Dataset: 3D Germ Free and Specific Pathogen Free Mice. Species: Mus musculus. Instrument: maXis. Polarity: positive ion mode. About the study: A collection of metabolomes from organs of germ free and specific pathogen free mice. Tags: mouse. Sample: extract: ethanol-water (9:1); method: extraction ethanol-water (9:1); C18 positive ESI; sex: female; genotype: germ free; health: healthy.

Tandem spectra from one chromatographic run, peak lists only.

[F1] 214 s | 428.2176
strong (>30%): 255.0673
medium (5-30%): 84.0910 86.1060 110.0775 126.0995 159.1016 202.0431 235.0828 354.2005 409.2884

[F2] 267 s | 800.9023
strong (>30%): 462.2636 480.2798
medium (5-30%): 126.0303 358.8193 481.2807 482.2785 496.2682 498.2833 499.3000 538.2765

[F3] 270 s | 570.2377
strong (>30%): 570.2420
medium (5-30%): 126.0279 184.0760 353.2525 534.1946 534.2373 536.2383 552.2273 553.2191 554.2414

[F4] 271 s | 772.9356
strong (>30%): 480.2742 496.2732 497.2740 498.2821
medium (5-30%): 462.2637 478.2643 481.2781 514.2770 515.2831 556.2529

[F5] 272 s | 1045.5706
strong (>30%): 478.2608 479.2651 496.2695 497.2776 514.2836 532.2932 536.2628
medium (5-30%): 498.2833 515.2831 533.2983

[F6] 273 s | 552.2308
strong (>30%): 409.2401 552.2326
medium (5-30%): 148.0106 241.1093 478.2614 479.2602 500.2369 534.2343 535.2178 536.2383

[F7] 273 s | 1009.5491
strong (>30%): 496.2723 497.2757 498.2791
medium (5-30%): 427.4160 462.2648 478.2640 480.2752 482.2922 829.8773 885.5406

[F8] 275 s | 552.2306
strong (>30%): 552.2293
medium (5-30%): 148.0143 409.2311 421.7800 500.2404 507.2238 534.2181 535.2410 536.2426 545.2357

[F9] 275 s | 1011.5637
strong (>30%): 496.2710 497.2735
medium (5-30%): 462.2693 478.2602 479.2867 480.2784 498.2849 499.2906 514.2848 886.5483

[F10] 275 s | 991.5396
strong (>30%): 496.2726 497.2762
medium (5-30%): 460.2527 478.2617 480.2735 498.2814
weak (<5%): 126.0248 450.2749 479.2617 991.5330

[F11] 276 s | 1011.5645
strong (>30%): 496.2715 497.2776 498.2862
medium (5-30%): 462.2703 478.2606 480.2780 512.2670 515.2809 885.5262 887.5504

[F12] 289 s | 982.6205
strong (>30%): 462.2653 463.2691 480.2744 498.2877 516.3013
medium (5-30%): 464.2679 481.2733 500.2793 502.2883 517.2969

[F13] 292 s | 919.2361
strong (>30%): 380.3640 394.0460 403.1970 404.1918 566.2635 644.3542 687.3124 746.4365 808.4067 886.7866

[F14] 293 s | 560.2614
strong (>30%): 560.2621
medium (5-30%): 126.0256 170.0468 229.1676 256.1460 258.9692 281.0983 471.2936 524.2330 558.2449

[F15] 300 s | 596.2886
strong (>30%): 596.2869
medium (5-30%): 399.3359 498.3528 531.7503 558.2371 560.2971 576.3273 578.2759 579.2922 594.2714

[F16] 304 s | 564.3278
strong (>30%): 253.1963 393.3119 411.3245 429.3342
medium (5-30%): 119.0905 149.1019 155.1138 213.1637 381.3136 448.3452

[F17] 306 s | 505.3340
strong (>30%): 505.3321
medium (5-30%): 95.0952 127.1170 139.0797 269.0755 287.1700 329.1198 329.2244 337.6599 469.3240

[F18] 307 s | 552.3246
strong (>30%): 184.0757
medium (5-30%): 104.1308 159.1195 185.0802 186.0659 189.1424 195.1183 250.9412 358.8423 478.3452

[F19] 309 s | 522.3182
strong (>30%): 148.0085 486.2654 504.2702
medium (5-30%): 148.0380 213.1075 385.3148 485.2455 487.2726 505.2731 520.2275

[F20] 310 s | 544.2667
strong (>30%): 544.2686
medium (5-30%): 145.1093 175.1388 184.0773 197.1393 211.1561 271.0186 444.3263 528.1907 542.2656

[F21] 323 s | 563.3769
strong (>30%): 563.3773
medium (5-30%): 131.0917 169.0245 219.1773 233.1873 252.8354 309.6751 411.3490 419.9772 438.1261

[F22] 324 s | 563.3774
strong (>30%): 563.3744
medium (5-30%): 142.9483 151.1159 152.0605 164.9229 208.1001 370.0373 396.3459 409.0586 413.3306

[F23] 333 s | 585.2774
strong (>30%): 585.2746
medium (5-30%): 161.1337 279.3118 323.3001 452.0832 487.3154 557.2341 562.0873 568.2761 583.2582

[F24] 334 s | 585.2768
strong (>30%): 585.2755
medium (5-30%): 234.1992 279.1554 487.3034 505.3323 531.2336 549.2648 567.2759 568.2639 569.4676

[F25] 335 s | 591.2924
strong (>30%): 142.9438 591.2921
medium (5-30%): 113.0203 171.1164 195.1185 347.2309 357.1538 471.3419 485.3007 589.2723

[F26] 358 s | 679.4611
strong (>30%): 679.4581
medium (5-30%): 100.0859 125.0011 184.0746 376.9629 529.5985 554.0279 564.7330 625.2710 665.3302

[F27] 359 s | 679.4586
strong (>30%): 679.4550
medium (5-30%): 101.0786 131.0915 184.0773 256.7505 315.1628 362.8863 566.4349 602.4587 630.2615

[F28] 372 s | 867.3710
strong (>30%): 453.1668 454.1691
medium (5-30%): 455.1659
weak (<5%): 278.9425 335.1835 421.9178 437.1958 438.1837 456.1756 525.7399

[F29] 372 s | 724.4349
strong (>30%): 437.1921 438.1982
medium (5-30%): 184.0768 189.1695 416.2249 437.1046 439.1906 453.1858 504.1833 610.2758

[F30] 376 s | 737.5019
strong (>30%): 437.1920 737.5035
medium (5-30%): 184.0791 220.9318 379.2364 437.2347 438.2044 472.0624 610.9598 699.2769

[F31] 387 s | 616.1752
strong (>30%): 557.1605 616.1716
medium (5-30%): 103.0503 171.1082 183.1003 187.1462 317.1133 319.1485 412.2798 614.1757

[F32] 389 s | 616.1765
strong (>30%): 616.1729
medium (5-30%): 184.0756 252.2798 285.2360 337.1065 337.1519 355.0043 554.8381 557.1596 558.1631

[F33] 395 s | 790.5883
strong (>30%): 184.0771
medium (5-30%): 105.1171 117.0981 192.1254 342.3398 438.2003 443.1745 514.7315 542.3088 543.3276

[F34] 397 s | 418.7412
strong (>30%): 184.0758 193.9676 240.1054 270.0463 280.1481 289.1549 306.7503 319.2004
medium (5-30%): 131.0074 164.8995

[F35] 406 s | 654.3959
strong (>30%): 184.0759
medium (5-30%): 86.1057 140.0752 183.9327 185.0809 186.0767 345.2112 497.3335 616.1691 617.1824

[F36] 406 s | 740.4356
strong (>30%): 184.0779 740.4351
medium (5-30%): 59.0628 101.0647 185.0787 198.0559 222.1032 342.1268 641.4500 738.4393

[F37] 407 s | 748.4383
strong (>30%): 184.0762
medium (5-30%): 104.1146 183.9327 185.0909 239.2330 468.2474 487.7778 586.3934 594.3531 748.4470

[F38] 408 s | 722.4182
strong (>30%): 184.0768
medium (5-30%): 125.0055 157.8199 171.8450 211.0933 409.3230 491.3444 601.2444 720.3321 722.4214

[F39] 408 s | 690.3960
strong (>30%): 184.0757
medium (5-30%): 185.0071 297.3056 315.6994 370.1435 431.2210 507.3250 559.9014 631.3177 690.3976

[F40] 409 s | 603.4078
strong (>30%): 603.4033
medium (5-30%): 105.1249 125.1010 164.0072 171.1057 184.0511 184.0747 459.2436 478.6794 496.3377

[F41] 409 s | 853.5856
strong (>30%): 184.0782 853.5866
medium (5-30%): 104.1197 185.0908 475.2108 496.3336 518.3187 519.3168 553.2932 816.3931

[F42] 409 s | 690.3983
strong (>30%): 184.0768
medium (5-30%): 104.1157 220.0311 239.2358 386.6887 394.1908 459.2500 473.1849 518.3179 690.3962

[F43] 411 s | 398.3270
strong (>30%): 296.2959
medium (5-30%): 85.0373 111.0845 121.1095 125.0033 141.0767 144.1104 269.1805 379.3233 398.3257

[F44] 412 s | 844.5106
strong (>30%): 184.0767 518.3196
medium (5-30%): 104.1158 185.0849 334.2016 408.1253 459.2516 706.4322 828.5572 842.5332

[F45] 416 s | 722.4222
strong (>30%): 184.0772
medium (5-30%): 184.1126 185.0792 425.1544 478.3245 496.3317 706.4185 720.4009 720.4506 722.4145

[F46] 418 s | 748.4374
strong (>30%): 184.0778
medium (5-30%): 185.0815 210.9977 423.1939 478.3200 599.3611 676.2878 691.3998 712.4189 748.4382

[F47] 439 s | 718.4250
strong (>30%): 184.0757 185.0800
medium (5-30%): 125.0012 126.0836 186.0780 215.0066 262.0428 657.3254 660.3971 715.3849

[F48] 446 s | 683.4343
strong (>30%): 184.0764 501.3194 683.4332
medium (5-30%): 126.0101 146.9837 185.0804 341.2979 479.3332 537.3911 649.4047

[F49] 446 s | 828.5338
strong (>30%): 184.0770
medium (5-30%): 185.0830 186.0851 479.7990 534.2698 769.4661 770.4694 808.4910 808.5363 828.5342

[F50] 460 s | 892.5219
strong (>30%): 184.0771
medium (5-30%): 482.2709 537.3972 594.3786 870.5394 872.5217 875.5303 889.5596 890.5429 892.5223

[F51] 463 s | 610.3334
strong (>30%): 184.0763 425.3246
medium (5-30%): 85.1071 99.1218 125.0322 159.0669 185.0764 283.0175 335.2235 440.7089

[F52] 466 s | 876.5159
strong (>30%): 184.0763
medium (5-30%): 131.0414 363.3407 428.2539 537.3895 659.2780 664.3766 700.2640 858.5760 876.5170

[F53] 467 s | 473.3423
strong (>30%): 473.3439
medium (5-30%): 82.0491 151.0397 165.0551 191.1485 199.1060 255.1190 281.1445 281.2445 417.2230

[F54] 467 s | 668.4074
strong (>30%): 184.0752 477.3558
medium (5-30%): 137.0623 341.2990 342.3078 413.2574 478.3575 479.3614 481.3448 483.3707

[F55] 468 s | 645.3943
strong (>30%): 184.0766 469.3641
medium (5-30%): 185.0802 199.0235 208.0025 462.3197 469.4585 470.3682 471.3989 645.4022

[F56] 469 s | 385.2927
strong (>30%): 385.2920
medium (5-30%): 324.3271 325.3322
weak (<5%): 85.0707 104.8849 134.0741 136.1256 141.0771 154.9444 184.0733

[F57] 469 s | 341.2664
strong (>30%): 341.2645
medium (5-30%): 93.0786 106.0939 211.0844 239.7472 246.1857 274.7100 282.2898 283.2658 317.1925

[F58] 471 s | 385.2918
strong (>30%): 324.3262 385.2919
medium (5-30%): 83.0969 98.1134 133.1023 184.0791 235.0768 325.3336 348.2768 383.2344

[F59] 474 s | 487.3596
strong (>30%): 487.3596
medium (5-30%): 128.9837 179.1149 184.0757 213.9731 215.0066 379.1393 419.2237 478.3192 485.3618

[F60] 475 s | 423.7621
strong (>30%): 184.0759 229.0741 333.1798 369.1959 387.2054 419.2504
medium (5-30%): 111.1285 126.0589 238.0905 257.0946
